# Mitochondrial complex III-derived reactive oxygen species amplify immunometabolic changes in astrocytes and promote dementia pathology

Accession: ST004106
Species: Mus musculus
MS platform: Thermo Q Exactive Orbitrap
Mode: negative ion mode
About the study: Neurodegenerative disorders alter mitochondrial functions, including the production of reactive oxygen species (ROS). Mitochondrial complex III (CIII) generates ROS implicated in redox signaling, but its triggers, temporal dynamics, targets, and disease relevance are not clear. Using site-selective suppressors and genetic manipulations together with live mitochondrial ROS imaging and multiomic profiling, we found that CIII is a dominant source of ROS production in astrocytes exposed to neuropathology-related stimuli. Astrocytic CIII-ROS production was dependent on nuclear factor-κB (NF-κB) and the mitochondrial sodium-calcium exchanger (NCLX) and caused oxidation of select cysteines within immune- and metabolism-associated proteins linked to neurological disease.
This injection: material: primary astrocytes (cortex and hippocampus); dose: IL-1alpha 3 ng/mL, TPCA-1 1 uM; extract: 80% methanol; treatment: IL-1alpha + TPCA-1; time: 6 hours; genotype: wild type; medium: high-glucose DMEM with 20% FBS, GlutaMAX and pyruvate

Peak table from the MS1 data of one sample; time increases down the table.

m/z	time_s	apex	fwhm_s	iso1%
543.966	925	8.0e4	18	-
761.888	925	5.5e4	18	-
429.422	925	2.4e4	10	-
272.471	926	1.4e5	18	-
156.912	926	8.9e4	10	-
154.965	926	7.8e4	19	-
217.984	926	3.7e4	19	-
289.461	926	3.7e4	13	-
272.924	926	3.4e4	44	-
324.918	926	2.7e4	8	-
137.940	926	2.7e4	81	-
641.928	928	1.6e5	19	-
191.011	928	1.4e5	36	-
605.972	928	6.5e4	15	-
739.906	928	6.3e4	18	-
158.910	928	4.8e4	60	-
421.123	928	4.6e4	19	-
190.018	928	2.6e4	79	-
132.868	928	2.5e4	36	-
264.952	929	1.5e5	67	-
323.146	930	1.4e5	23	-
330.901	930	8.0e4	35	-
386.033	930	3.5e4	14	-
101.036	930	2.9e4	261	-
140.072	930	2.9e4	162	-
218.049	931	3.4e4	12	-
116.983	931	3.2e4	36	-
247.046	933	1.9e5	14	13
234.913	933	1.7e5	49	-
262.039	933	1.0e5	15	-
312.891	933	8.6e4	38	-
348.912	933	3.3e4	31	-
436.965	933	2.5e4	14	-
96.973	934	3.6e4	10	-
376.099	935	2.8e4	14	-
185.045	938	8.9e4	14	-
168.991	938	3.0e4	15	-
215.032	939	2.8e4	64	-
407.068	939	2.5e4	28	-
120.035	939	2.4e4	145	-
240.871	940	8.9e4	23	-
690.058	940	4.0e4	20	-
242.873	940	3.4e4	21	-
236.870	940	3.4e4	23	-
121.040	940	3.0e4	46	-
239.871	940	2.9e4	27	-
241.086	942	5.5e4	33	-
162.893	942	4.0e4	19	-
160.892	942	3.1e4	19	-
532.841	942	2.7e4	24	-
134.943	942	2.5e4	86	-
309.104	942	2.4e4	20	-
243.075	943	1.8e5	27	-
146.095	943	8.3e4	21	-
237.871	943	6.0e4	18	-
289.511	943	5.1e4	18	-
135.031	943	3.7e4	15	-
266.060	943	3.4e4	21	-
438.082	943	3.2e4	11	-
175.025	944	9.7e4	18	-
325.065	944	9.2e4	28	-
363.021	944	7.9e4	27	-
313.186	944	7.3e4	25	-
238.870	944	6.0e4	20	-
159.965	944	3.4e4	91	-
159.894	944	3.3e4	16	-
433.144	944	2.9e4	14	-
227.101	945	1.6e5	27	-
698.986	945	9.1e4	15	-
234.872	945	6.0e4	23	-
411.150	945	3.7e4	20	-
281.031	945	3.5e4	23	-
436.840	945	3.2e4	64	-
414.858	945	2.8e4	24	-
363.034	945	2.7e4	19	-
289.107	945	2.5e4	23	-
402.995	947	1.6e5	16	13
601.010	947	1.5e5	15	25
385.016	947	1.2e5	27	-
191.029	947	8.0e4	30	-
154.062	947	7.1e4	78	-
185.090	947	6.5e4	20	-
373.194	947	4.3e4	18	-
460.998	947	3.8e4	23	-
137.987	947	3.3e4	154	-
128.040	947	2.5e4	41	-
289.010	948	3.0e5	15	-
319.063	948	1.9e5	25	-
287.110	948	1.6e5	27	-
154.928	948	7.1e4	174	-
720.965	948	4.6e4	15	-
482.980	948	4.3e4	28	-
347.060	949	9.7e4	28	-
622.991	949	3.8e4	14	-
476.820	949	2.7e4	32	-
202.029	950	3.4e4	11	-
156.925	950	2.7e4	124	-
126.056	952	8.2e4	39	-
191.032	952	2.8e4	25	-
204.033	953	3.2e5	22	-
237.124	953	9.6e4	149	-
369.113	953	3.7e4	28	-
162.041	953	2.8e4	96	-
288.112	953	2.4e4	21	-
308.057	954	2.8e4	173	-
445.024	954	2.7e4	25	-
135.031	956	3.7e4	20	-
429.050	956	2.5e4	27	-
294.029	956	2.4e4	10	-
134.036	957	2.6e4	104	-
178.044	957	2.5e4	208	-
430.873	958	2.6e4	50	-
215.020	962	2.9e4	19	-
166.054	962	2.4e4	94	-
155.010	963	3.2e4	160	-
127.040	966	1.6e5	33	-
135.031	968	3.6e4	10	-
511.000	970	4.4e4	32	-
341.191	970	2.5e4	22	-
489.019	971	5.6e4	34	-
145.062	972	5.7e4	80	-
473.030	972	2.5e4	28	-
445.193	973	1.8e5	19	12
375.066	973	9.7e4	33	-
173.096	973	7.5e4	15	-
565.153	973	6.3e4	19	-
96.966	973	2.8e4	32	-
641.146	973	2.7e4	18	-
663.126	973	2.5e4	20	-
375.053	973	2.4e4	11	-
391.040	975	1.8e5	33	-
209.081	975	1.0e5	24	-
156.912	975	7.2e4	13	-
231.063	975	6.9e4	25	-
489.157	975	4.4e4	19	-
383.193	975	4.1e4	18	-
435.074	975	2.9e4	33	-
169.098	975	2.5e4	165	-
369.198	976	1.7e5	18	-
467.175	976	8.3e4	18	-
543.170	976	8.2e4	22	-
413.022	976	8.0e4	36	-
353.072	976	8.0e4	29	-
619.304	976	6.0e4	16	-
489.001	976	4.4e4	36	-
521.327	976	4.3e4	16	-
487.014	976	4.3e4	29	-
211.078	976	3.3e4	23	-
451.201	976	3.2e4	19	-
135.031	976	3.1e4	9	-
236.100	976	3.0e4	15	-
258.082	976	3.0e4	25	-
233.060	976	2.4e4	19	-
347.216	977	2.0e5	19	15
174.102	977	1.4e5	23	-
369.058	977	1.0e5	30	-
485.026	977	3.1e4	29	-
587.134	977	2.6e4	16	-
429.206	977	2.4e4	16	-
156.078	978	8.7e4	23	-
337.110	978	8.2e4	31	-
222.028	978	6.8e4	153	-
173.098	978	5.6e4	15	-
173.957	978	5.2e4	47	-
209.934	978	5.0e4	66	-
313.931	978	3.8e4	40	-
208.934	980	4.0e5	66	-
232.979	980	8.7e4	46	-
397.119	980	4.3e4	29	-
174.988	980	3.5e4	13	-
121.040	980	2.7e4	78	-
370.202	980	2.4e4	14	-
235.953	981	1.7e5	60	-
210.931	981	1.6e5	66	-
315.116	981	1.1e5	28	-
467.034	981	6.5e4	28	-
256.111	981	5.7e4	28	-
309.037	981	3.2e4	29	-
288.909	981	2.4e4	29	-
232.924	982	3.6e4	40	-
277.089	983	3.1e4	32	-
286.912	985	5.4e4	38	-
173.098	985	3.2e4	8	-
155.021	985	2.6e4	129	-
191.011	990	4.7e4	76	-
239.140	990	3.7e4	238	-
174.954	990	3.6e4	104	-
252.924	991	3.3e5	26	-
95.976	991	1.0e5	149	-
312.891	991	8.0e4	21	-
330.901	991	7.8e4	17	-
253.924	991	3.5e4	28	-
348.912	991	3.5e4	17	-
96.966	991	2.4e4	78	-
135.031	992	3.7e4	49	-
412.882	994	3.3e4	73	-
314.880	995	2.9e4	59	-
187.120	998	8.9e4	25	-
456.847	1000	2.7e4	63	-
304.067	1001	4.8e4	13	-
434.864	1001	3.3e4	68	-
286.057	1001	3.2e4	13	-
191.013	1001	3.0e4	48	-
200.943	1003	4.5e4	72	-
135.895	1005	4.8e4	52	-
114.934	1007	1.1e5	90	-
121.031	1009	8.0e4	244	-
240.051	1011	2.3e5	17	10
440.008	1011	5.3e4	12	-
402.052	1011	3.9e4	14	-
342.044	1012	3.6e5	16	16
419.987	1012	3.2e5	14	18
440.021	1012	1.6e5	16	15
418.039	1012	1.5e5	13	17
316.889	1012	5.8e4	58	-
364.026	1012	3.7e4	17	-
80.017	1012	3.4e4	16	-
559.980	1012	3.1e4	14	-
537.997	1012	2.9e4	13	-
462.004	1013	8.1e4	14	-
424.035	1013	7.7e4	17	28
216.853	1013	4.2e4	49	-
461.989	1013	3.8e4	16	-
441.984	1013	3.4e4	12	-
216.051	1013	3.4e4	14	-
196.061	1013	3.1e4	37	-
330.914	1013	3.1e4	71	-
483.986	1013	2.7e4	14	-
358.018	1013	2.5e4	13	-
502.013	1013	2.4e4	16	-
320.078	1014	6.5e4	16	-
117.929	1016	2.7e5	61	-
434.851	1016	6.3e4	67	-
202.943	1016	4.4e4	27	-
191.028	1016	2.8e4	12	-
435.045	1016	2.7e4	16	-
275.872	1017	2.9e4	53	-
149.061	1017	2.5e4	113	-
178.884	1018	4.2e4	58	-
229.954	1018	2.9e4	29	-
143.916	1018	2.6e4	57	-
134.895	1020	3.9e5	95	-
136.892	1020	1.2e5	70	-
118.927	1020	6.9e4	55	-
272.992	1020	2.7e4	20	-
159.103	1020	2.4e4	118	-
410.879	1022	8.5e4	72	-
298.919	1022	6.4e4	66	-
197.895	1022	5.7e4	61	-
158.910	1022	4.1e4	12	-
396.895	1022	3.8e4	67	-
194.915	1022	2.5e4	41	-
181.947	1024	4.2e4	128	-
240.979	1024	2.9e4	70	-
178.960	1025	7.4e4	73	-
456.832	1025	3.0e4	67	-
274.872	1026	1.7e5	59	-
418.877	1026	3.4e4	64	-
432.862	1028	4.8e4	67	-
320.984	1028	4.6e4	66	-
274.880	1028	4.3e4	53	-
238.981	1029	1.8e5	73	13
135.945	1029	8.3e4	63	-
128.018	1030	2.6e4	102	-
130.957	1030	2.4e4	120	-
196.903	1032	1.4e5	57	-
273.883	1032	1.2e5	53	-
396.853	1032	3.1e4	67	-
192.911	1033	1.6e5	58	-
330.901	1033	6.7e4	33	-
253.924	1033	3.0e4	33	-
100.986	1034	3.4e4	81	-
137.940	1036	3.7e4	58	-
348.912	1036	2.7e4	32	-
376.896	1036	2.7e4	57	-
312.891	1037	6.7e4	33	-
350.860	1037	6.3e4	51	-
414.851	1037	4.3e4	64	-
294.905	1037	2.9e4	70	-
522.103	1038	8.8e4	15	25
127.001	1038	4.8e4	82	-
372.970	1038	3.3e4	61	-
270.889	1038	2.8e4	51	-
280.909	1038	2.7e4	76	-
269.941	1040	5.6e4	35	-
394.906	1040	5.0e4	63	-
299.002	1040	3.9e4	104	-
352.849	1040	3.4e4	43	-
143.991	1040	2.6e4	46	-
358.940	1041	4.0e4	66	-
184.938	1041	2.8e4	58	-
454.844	1041	2.6e4	37	-
142.020	1042	1.1e5	254	-
329.924	1042	3.6e4	54	-
406.902	1044	1.8e5	68	-
342.966	1044	7.3e4	64	-
365.031	1044	6.1e4	63	-
364.960	1044	4.4e4	38	-
336.898	1045	2.8e4	64	-
135.031	1046	3.8e4	27	-
358.869	1046	3.7e4	46	-
388.891	1046	3.5e4	36	-
283.028	1048	1.9e5	68	16
292.958	1048	7.0e4	64	-
424.969	1048	3.3e4	37	-
121.041	1048	2.8e4	63	-
137.003	1049	1.7e5	160	-
112.937	1049	1.7e5	15	-
260.963	1049	1.4e5	68	16
298.931	1049	1.4e5	71	-
256.991	1049	9.5e4	153	-
181.009	1049	8.4e4	71	-
272.894	1049	4.2e4	42	-
320.913	1049	3.8e4	64	-
402.903	1049	3.3e4	42	-
258.920	1049	2.6e4	64	-
312.903	1050	5.7e4	67	-
430.873	1050	5.6e4	63	-
236.992	1050	5.5e4	75	-
238.910	1050	4.5e4	68	-
305.023	1050	3.8e4	42	-
434.928	1050	2.6e4	59	-
408.890	1052	1.2e5	71	-
214.981	1052	7.7e4	87	-
196.976	1052	4.8e4	12	-
256.950	1052	4.8e4	46	-
380.922	1052	4.0e4	66	-
200.955	1053	3.0e4	71	-
232.924	1053	2.9e4	41	-
278.932	1053	2.9e4	67	-
